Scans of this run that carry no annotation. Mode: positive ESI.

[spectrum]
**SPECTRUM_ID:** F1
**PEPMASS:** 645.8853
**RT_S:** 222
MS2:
(89.0586, 79);
(102.0643, 9);
(117.0895, 12);
(133.0844, 100);
(144.0764, 20);
(146.0931, 8);
(166.0881, 24);
(175.0962, 10);
(177.1139, 23);
(178.1129, 11);
(210.1174, 18);
(221.1372, 17);
(265.1652, 10);
(276.1552, 10);
(298.1725, 12);
(397.2374, 7);
(593.3482, 10);
(626.3903, 10);
(634.8935, 34);
(635.3969, 14);
(635.8831, 11);
(637.3733, 46);
(637.8839, 24);
(638.3895, 16);
(643.4109, 22);
(643.9080, 34);
(644.0120, 10);
(645.8909, 94)

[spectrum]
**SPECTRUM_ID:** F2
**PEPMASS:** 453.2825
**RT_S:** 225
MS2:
(87.0423, 8);
(89.0587, 100);
(102.0671, 11);
(124.0796, 31);
(131.0721, 5);
(133.0852, 81);
(144.0750, 15);
(146.0937, 23);
(155.0986, 28);
(166.0889, 19);
(168.1082, 15);
(175.0904, 6);
(177.1137, 62);
(188.1007, 14);
(188.1324, 5);
(195.0957, 6);
(199.1267, 19);
(210.1140, 16);
(219.1242, 5);
(221.1347, 14);
(232.1266, 6);
(258.1408, 5);
(258.2409, 5);
(265.1703, 11);
(303.1557, 6);
(327.2077, 7);
(393.2272, 8);
(432.7109, 5)

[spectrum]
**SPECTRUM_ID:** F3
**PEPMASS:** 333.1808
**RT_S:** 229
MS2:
(120.0789, 5);
(154.0396, 5);
(200.0652, 5);
(211.1268, 6);
(212.0898, 5);
(214.1083, 5);
(215.0770, 5);
(215.1510, 6);
(217.1344, 9);
(226.1140, 6);
(227.1172, 6);
(228.1239, 6);
(240.1277, 11);
(241.1282, 5);
(243.1521, 23);
(245.1273, 20);
(255.1544, 4);
(257.1651, 53);
(258.1691, 12);
(260.1528, 28);
(261.1616, 8);
(283.1472, 7);
(287.1358, 10);
(301.1566, 22);
(302.1609, 14);
(303.1715, 6);
(315.1626, 5);
(333.1825, 100)

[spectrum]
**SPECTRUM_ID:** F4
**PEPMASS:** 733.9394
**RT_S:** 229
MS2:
(87.0440, 19);
(89.0349, 14);
(89.0607, 65);
(102.0677, 46);
(107.0715, 13);
(133.0866, 90);
(145.0908, 20);
(155.0629, 13);
(207.0582, 14);
(221.1389, 46);
(243.1554, 13);
(250.1118, 26);
(252.1735, 25);
(265.1674, 31);
(309.1973, 20);
(343.1609, 23);
(433.5126, 14);
(435.2560, 16);
(513.2769, 17);
(574.5779, 17);
(722.9310, 16);
(723.9560, 18);
(725.4170, 19);
(725.9285, 19);
(726.4381, 18);
(731.4462, 72);
(731.9636, 25);
(733.9384, 100)

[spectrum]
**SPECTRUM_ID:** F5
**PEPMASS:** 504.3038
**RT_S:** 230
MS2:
(80.0546, 20);
(89.0583, 100);
(90.0665, 14);
(102.0674, 30);
(133.0846, 97);
(134.0907, 16);
(144.0754, 38);
(155.0975, 14);
(164.1053, 14);
(166.0910, 57);
(175.0917, 9);
(177.1119, 78);
(188.1023, 37);
(199.1250, 17);
(210.1158, 28);
(221.1356, 39);
(232.1274, 17);
(233.7826, 10);
(235.7909, 15);
(243.1141, 9);
(243.1657, 14);
(254.1393, 14);
(263.1538, 12);
(265.1590, 17);
(276.1582, 14);
(347.1599, 10);
(382.2123, 12);
(393.2147, 8)

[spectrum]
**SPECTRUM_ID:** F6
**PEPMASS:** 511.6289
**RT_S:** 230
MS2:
(87.0431, 17);
(89.0595, 99);
(102.0694, 13);
(124.0783, 17);
(133.0849, 87);
(144.0740, 23);
(146.0937, 15);
(155.0973, 10);
(166.0899, 43);
(177.1117, 54);
(188.1036, 26);
(197.1125, 10);
(215.1286, 100);
(219.1164, 12);
(221.1365, 23);
(232.1291, 30);
(243.1522, 22);
(251.0828, 10);
(254.1384, 23);
(259.1533, 20);
(276.1552, 11);
(294.8294, 11);
(298.1768, 12);
(479.2894, 26);
(497.3008, 17);
(503.9521, 10);
(504.3021, 19);
(506.2787, 15)

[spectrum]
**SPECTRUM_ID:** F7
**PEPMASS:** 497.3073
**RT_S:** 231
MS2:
(80.0553, 14);
(89.0587, 93);
(102.0697, 20);
(117.0899, 9);
(124.0808, 32);
(133.0854, 100);
(144.0780, 19);
(155.0981, 18);
(159.1033, 13);
(175.0943, 14);
(177.1102, 56);
(188.1028, 26);
(210.1138, 13);
(215.1277, 79);
(221.1341, 19);
(232.1349, 9);
(243.1498, 16);
(245.1215, 8);
(259.1542, 17);
(261.1163, 9);
(303.1819, 12);
(307.1786, 15);
(322.2366, 8);
(437.2311, 12);
(478.2964, 9);
(479.2804, 13);
(480.2909, 9);
(494.3135, 9)

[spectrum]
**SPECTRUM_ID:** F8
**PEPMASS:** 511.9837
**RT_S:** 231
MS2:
(89.0593, 100);
(102.0690, 11);
(117.0891, 13);
(124.0821, 28);
(133.0848, 74);
(142.0907, 6);
(144.0756, 7);
(146.0933, 15);
(155.0981, 19);
(164.1031, 6);
(166.0881, 16);
(168.1079, 18);
(175.0990, 6);
(177.1121, 58);
(188.1029, 13);
(190.1230, 9);
(199.1300, 14);
(210.1210, 12);
(212.1319, 6);
(215.1263, 30);
(217.1048, 6);
(221.1384, 17);
(232.1319, 6);
(243.1526, 12);
(265.1617, 15);
(283.1760, 8);
(347.1674, 6);
(497.3062, 11)

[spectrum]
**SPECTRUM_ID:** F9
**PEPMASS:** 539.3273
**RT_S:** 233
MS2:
(87.0428, 12);
(89.0587, 87);
(117.0902, 13);
(131.0709, 12);
(133.0843, 91);
(137.0650, 12);
(144.0772, 27);
(155.0986, 18);
(166.0904, 22);
(177.1120, 37);
(188.1034, 35);
(211.1201, 11);
(215.1276, 100);
(216.1327, 11);
(219.1163, 12);
(221.1397, 31);
(232.1313, 22);
(265.1683, 12);
(279.8178, 22);
(303.1815, 22);
(347.2050, 13);
(459.2911, 9);
(523.2917, 21);
(523.3224, 15);
(533.3004, 12);
(535.3132, 22);
(535.6514, 13);
(536.3209, 9)

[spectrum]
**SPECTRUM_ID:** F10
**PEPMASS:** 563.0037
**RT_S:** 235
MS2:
(80.0549, 11);
(89.0603, 87);
(102.0717, 9);
(124.0807, 11);
(133.0856, 100);
(134.0871, 7);
(144.0770, 47);
(155.0995, 17);
(157.9344, 7);
(166.0903, 20);
(177.1115, 51);
(178.1129, 10);
(188.1018, 12);
(199.1219, 15);
(210.1145, 16);
(221.1359, 15);
(232.1259, 19);
(243.1495, 17);
(251.0813, 7);
(251.1357, 10);
(252.1718, 7);
(254.1408, 14);
(265.1717, 10);
(271.1275, 11);
(276.1516, 13);
(300.1851, 7);
(342.7005, 8);
(560.9948, 7)

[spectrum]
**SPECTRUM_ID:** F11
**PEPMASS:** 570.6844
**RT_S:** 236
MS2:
(80.0535, 11);
(87.0421, 24);
(89.0587, 82);
(90.0640, 12);
(102.0677, 21);
(117.0886, 12);
(121.8525, 10);
(124.0798, 17);
(133.0869, 100);
(144.0790, 31);
(146.0968, 21);
(155.0984, 29);
(166.0884, 41);
(177.1131, 94);
(188.1017, 31);
(199.1286, 13);
(201.1095, 10);
(210.1154, 15);
(221.1395, 21);
(232.1291, 29);
(235.7903, 10);
(243.1519, 14);
(265.1605, 11);
(271.1736, 11);
(276.1605, 14);
(309.1873, 10);
(481.2710, 10);
(564.9974, 11)

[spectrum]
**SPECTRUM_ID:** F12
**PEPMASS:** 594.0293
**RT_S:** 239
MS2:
(80.0534, 11);
(87.0428, 23);
(89.0600, 80);
(102.0688, 15);
(103.0363, 11);
(124.0799, 21);
(131.0721, 11);
(133.0851, 100);
(144.0768, 12);
(146.0941, 11);
(155.0965, 36);
(164.1132, 9);
(166.0892, 18);
(168.1064, 11);
(177.1118, 81);
(188.1023, 19);
(199.1252, 41);
(210.1164, 15);
(212.1267, 8);
(221.1399, 26);
(232.1286, 8);
(243.1517, 17);
(265.1672, 23);
(343.1646, 40);
(344.1747, 8);
(579.3349, 9);
(591.3217, 13);
(591.6664, 8)

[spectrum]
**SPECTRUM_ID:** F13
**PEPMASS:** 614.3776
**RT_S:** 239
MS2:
(89.0595, 100);
(102.0663, 19);
(117.0931, 16);
(124.0815, 29);
(133.0842, 92);
(144.0785, 17);
(146.0930, 27);
(155.1004, 29);
(166.0905, 30);
(177.1114, 89);
(180.0997, 20);
(181.1137, 18);
(188.1048, 39);
(221.1399, 69);
(232.1312, 21);
(243.1208, 15);
(243.1532, 29);
(252.1653, 21);
(254.1459, 14);
(265.1656, 28);
(275.1523, 13);
(303.1666, 19);
(305.1853, 18);
(347.2153, 13);
(419.2081, 13);
(540.0206, 13);
(607.0588, 17);
(607.3692, 13)

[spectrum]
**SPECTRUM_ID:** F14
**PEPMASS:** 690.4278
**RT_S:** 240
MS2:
(89.0602, 14);
(117.0914, 3);
(131.0852, 7);
(133.0832, 9);
(150.0115, 3);
(177.1131, 10);
(178.1178, 4);
(197.1176, 9);
(215.1273, 76);
(216.1323, 6);
(243.0718, 3);
(257.1337, 5);
(259.1544, 17);
(303.1794, 18);
(304.1822, 6);
(347.2051, 7);
(348.2068, 4);
(391.2148, 4);
(536.2572, 4);
(655.3951, 10);
(670.6146, 3);
(673.4027, 12);
(674.3888, 4);
(674.4224, 4);
(680.0775, 5);
(688.3969, 3);
(688.4577, 4);
(690.4295, 100)

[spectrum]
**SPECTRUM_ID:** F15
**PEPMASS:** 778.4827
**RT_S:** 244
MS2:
(83.0349, 5);
(87.0511, 6);
(89.0578, 15);
(125.0947, 6);
(143.0708, 5);
(197.1182, 8);
(199.1259, 6);
(215.1284, 86);
(216.1347, 19);
(259.1548, 6);
(299.1275, 6);
(303.1752, 8);
(309.7032, 5);
(322.1259, 5);
(335.1448, 5);
(348.2138, 11);
(368.1556, 5);
(411.1790, 6);
(415.2087, 7);
(424.1750, 6);
(502.1356, 6);
(542.8721, 5);
(579.2499, 6);
(734.7124, 10);
(753.8012, 8);
(770.4627, 5);
(775.3629, 6);
(778.4763, 100)

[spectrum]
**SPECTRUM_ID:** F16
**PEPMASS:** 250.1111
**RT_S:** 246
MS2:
(134.0450, 32);
(141.0868, 6);
(169.0328, 6);
(182.0501, 100);
(183.0490, 17);
(189.0452, 9);
(194.0491, 14);
(198.0557, 6);
(205.1958, 6);
(221.0010, 6);
(222.1488, 5);
(250.1125, 89)

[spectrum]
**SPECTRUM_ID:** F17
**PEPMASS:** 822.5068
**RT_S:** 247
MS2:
(84.0585, 16);
(87.0624, 11);
(89.0607, 36);
(133.0864, 22);
(136.0885, 10);
(140.0741, 10);
(173.0821, 10);
(175.0941, 21);
(177.1074, 11);
(197.1141, 20);
(215.1295, 100);
(218.0998, 12);
(239.1327, 10);
(259.1543, 25);
(303.1579, 14);
(345.0137, 10);
(462.2749, 11);
(475.1933, 17);
(484.2142, 10);
(524.5360, 13);
(549.3264, 11);
(589.2945, 13);
(614.3964, 10);
(787.4626, 13);
(805.4791, 15);
(811.2867, 10);
(813.0325, 14);
(822.5134, 97)

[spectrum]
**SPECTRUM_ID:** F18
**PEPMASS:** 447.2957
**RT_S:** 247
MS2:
(89.0611, 6);
(111.0790, 3);
(124.0813, 2);
(131.0717, 2);
(133.0863, 3);
(155.1024, 4);
(161.1299, 6);
(177.1167, 4);
(187.1508, 2);
(188.1042, 2);
(193.0503, 5);
(207.0983, 2);
(214.8711, 2);
(237.0806, 6);
(252.1248, 2);
(252.2741, 2);
(267.1157, 3);
(312.3312, 2);
(315.1780, 2);
(413.2530, 4);
(427.2517, 5);
(428.3157, 50);
(429.1187, 3);
(429.3234, 14);
(429.4319, 2);
(430.3272, 4);
(445.2834, 3);
(447.2919, 100)

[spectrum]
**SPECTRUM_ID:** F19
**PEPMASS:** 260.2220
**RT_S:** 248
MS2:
(75.0545, 5);
(81.0699, 4);
(84.9572, 7);
(88.0766, 7);
(102.0512, 5);
(115.9994, 6);
(120.0649, 11);
(123.1131, 11);
(169.9428, 9);
(213.1517, 5);
(214.2181, 5);
(215.2139, 5);
(234.9794, 5);
(260.2229, 100)

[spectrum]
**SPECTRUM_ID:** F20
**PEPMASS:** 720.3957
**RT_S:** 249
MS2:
(86.0951, 7);
(89.0579, 6);
(166.0875, 7);
(177.1135, 10);
(183.0819, 9);
(221.1363, 9);
(275.1235, 7);
(298.1562, 8);
(299.1345, 15);
(324.6953, 6);
(341.1142, 8);
(343.1653, 24);
(357.1667, 8);
(358.1646, 8);
(403.2566, 7);
(426.2357, 9);
(428.2479, 13);
(464.2124, 8);
(465.2372, 12);
(466.2477, 6);
(575.2521, 9);
(588.0964, 7);
(596.3040, 7);
(676.4155, 13);
(717.4906, 6);
(718.2825, 7);
(718.4010, 19);
(720.3927, 100)

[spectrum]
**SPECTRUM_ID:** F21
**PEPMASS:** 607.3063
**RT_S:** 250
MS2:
(90.0623, 12);
(129.0742, 11);
(133.0815, 15);
(144.0732, 10);
(166.0899, 24);
(177.1130, 24);
(180.1026, 100);
(181.1045, 14);
(188.1066, 13);
(210.1145, 20);
(221.1394, 15);
(229.1390, 14);
(232.1358, 15);
(243.1558, 14);
(273.1504, 14);
(287.1407, 14);
(289.1539, 39);
(291.1726, 13);
(302.1564, 13);
(303.1688, 91);
(305.1520, 31);
(305.1835, 11);
(317.1481, 20);
(480.2295, 16);
(578.0431, 15);
(604.3074, 24);
(605.3158, 27);
(607.3124, 40)

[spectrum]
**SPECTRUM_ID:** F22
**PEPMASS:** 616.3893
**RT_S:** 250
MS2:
(89.0603, 27);
(102.0658, 23);
(133.0850, 41);
(155.0953, 24);
(166.9544, 22);
(175.0967, 21);
(177.1085, 30);
(221.1374, 25);
(229.1443, 86);
(232.9194, 29);
(242.9349, 21);
(243.9406, 25);
(246.9273, 21);
(270.8421, 22);
(273.1658, 30);
(309.1928, 23);
(317.1921, 46);
(353.1552, 25);
(393.9688, 35);
(455.9887, 32);
(482.1927, 29);
(538.8406, 20);
(540.0098, 20);
(557.2031, 22);
(599.3582, 27);
(613.3522, 21);
(613.6110, 23);
(616.3928, 100)

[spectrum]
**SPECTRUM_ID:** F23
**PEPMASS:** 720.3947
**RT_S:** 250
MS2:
(133.0879, 11);
(166.0847, 11);
(168.1078, 8);
(177.1116, 8);
(199.0661, 10);
(203.7935, 13);
(240.1198, 8);
(273.1628, 10);
(284.1199, 9);
(307.0467, 11);
(307.1364, 10);
(325.1478, 13);
(342.1588, 13);
(343.1653, 61);
(345.1646, 9);
(357.1702, 11);
(371.1816, 9);
(473.2529, 12);
(495.2299, 11);
(591.3355, 10);
(596.3508, 8);
(622.4309, 8);
(677.4707, 8);
(702.3487, 9);
(714.1107, 8);
(717.8796, 9);
(718.3633, 29);
(720.3954, 100)

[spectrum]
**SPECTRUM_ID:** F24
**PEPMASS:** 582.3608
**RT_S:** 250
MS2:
(80.0527, 12);
(89.0588, 79);
(124.0772, 19);
(129.0952, 11);
(133.0843, 100);
(135.0760, 11);
(164.1527, 11);
(177.1116, 19);
(190.1044, 14);
(199.1295, 25);
(205.1420, 11);
(219.1210, 11);
(221.1383, 19);
(243.1597, 12);
(251.2014, 14);
(252.1471, 12);
(259.0914, 12);
(273.0118, 11);
(305.2282, 17);
(321.1169, 13);
(324.2073, 15);
(353.2280, 13);
(430.2819, 15);
(500.5878, 15);
(518.8525, 13);
(523.0079, 14);
(579.3506, 21);
(580.3309, 11)

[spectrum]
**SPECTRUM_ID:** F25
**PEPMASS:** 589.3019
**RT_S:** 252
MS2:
(89.0584, 11);
(133.0850, 10);
(188.1044, 6);
(297.1253, 4);
(299.1345, 5);
(330.1670, 4);
(333.1849, 12);
(334.1868, 4);
(343.1638, 4);
(345.1848, 4);
(346.1889, 29);
(347.2016, 6);
(348.2042, 11);
(392.1948, 12);
(393.1931, 4);
(404.1955, 4);
(406.2120, 12);
(421.2371, 8);
(447.2090, 8);
(464.2191, 43);
(465.2234, 28);
(466.2254, 8);
(467.2424, 4);
(525.2839, 5);
(574.2596, 6);
(586.3766, 4);
(587.3416, 4);
(589.3038, 100)

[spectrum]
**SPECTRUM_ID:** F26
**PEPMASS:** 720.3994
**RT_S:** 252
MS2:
(108.0800, 7);
(148.0740, 12);
(217.0982, 7);
(220.9167, 6);
(222.1565, 8);
(234.1462, 11);
(284.1454, 7);
(325.1517, 14);
(343.1699, 24);
(344.1702, 8);
(357.1718, 8);
(358.1758, 8);
(394.1824, 7);
(472.2380, 14);
(472.2779, 7);
(473.2513, 8);
(488.1729, 7);
(554.3227, 7);
(565.2335, 7);
(577.2952, 8);
(586.5206, 7);
(590.6224, 7);
(591.3284, 9);
(593.4883, 7);
(596.3157, 10);
(615.0980, 7);
(718.3618, 8);
(720.3906, 100)

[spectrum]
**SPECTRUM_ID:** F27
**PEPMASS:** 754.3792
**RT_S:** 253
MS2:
(113.0567, 10);
(125.0962, 10);
(219.8989, 11);
(261.1288, 10);
(268.1333, 37);
(270.1349, 10);
(273.1573, 23);
(285.0450, 10);
(291.1807, 14);
(301.1566, 13);
(309.1930, 12);
(310.1606, 13);
(343.1640, 73);
(357.1588, 18);
(461.2273, 13);
(462.2363, 39);
(463.2448, 15);
(506.2369, 10);
(507.2304, 19);
(508.2462, 10);
(515.2678, 10);
(569.2809, 12);
(571.3066, 13);
(592.3162, 13);
(678.9673, 11);
(736.3746, 11);
(752.3518, 24);
(754.3856, 100)

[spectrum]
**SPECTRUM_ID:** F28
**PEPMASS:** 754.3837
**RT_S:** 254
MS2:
(148.0750, 11);
(166.0869, 16);
(221.1191, 7);
(225.1372, 7);
(243.1071, 7);
(268.1289, 9);
(268.1949, 7);
(269.1358, 11);
(273.1549, 9);
(275.1447, 7);
(301.1520, 12);
(343.1638, 42);
(344.1736, 12);
(346.1853, 7);
(357.1740, 12);
(358.1621, 8);
(374.1896, 16);
(462.2402, 10);
(487.6882, 9);
(506.2425, 9);
(507.2349, 15);
(513.2881, 11);
(525.9542, 8);
(526.2513, 9);
(586.3165, 11);
(591.3147, 11);
(630.2989, 26);
(754.3788, 100)

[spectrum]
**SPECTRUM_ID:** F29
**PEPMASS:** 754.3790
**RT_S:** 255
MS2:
(81.0247, 8);
(143.0880, 8);
(151.0724, 10);
(155.0953, 8);
(158.1016, 9);
(167.0902, 9);
(237.1372, 9);
(257.1066, 8);
(273.1596, 20);
(283.1477, 12);
(284.1400, 9);
(295.1500, 13);
(325.1798, 10);
(330.1731, 9);
(343.1689, 68);
(353.2234, 8);
(357.1772, 17);
(451.1814, 9);
(463.2387, 10);
(473.0131, 9);
(506.2348, 32);
(569.1888, 9);
(591.3362, 9);
(613.2591, 10);
(630.3344, 13);
(671.2579, 9);
(752.3484, 9);
(754.3843, 100)

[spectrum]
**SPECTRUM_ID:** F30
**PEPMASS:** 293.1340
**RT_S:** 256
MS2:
(79.0560, 5);
(81.0677, 7);
(83.0836, 6);
(93.0694, 8);
(99.0443, 6);
(133.1018, 6);
(156.0406, 10);
(158.1088, 6);
(202.1240, 8);
(207.0058, 10);
(219.8698, 5);
(229.1540, 5);
(231.0550, 8);
(233.1130, 8);
(234.1208, 7);
(252.1494, 8);
(261.1486, 9);
(272.1018, 8);
(276.1549, 7);
(282.1402, 9);
(291.1649, 13);
(291.2816, 6);
(293.1332, 100)

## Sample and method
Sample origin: Homo sapiens
Instrument: maXis impact HD
Run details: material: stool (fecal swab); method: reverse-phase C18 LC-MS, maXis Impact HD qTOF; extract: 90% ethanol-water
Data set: American Gut Phase 1 - Metabolomics
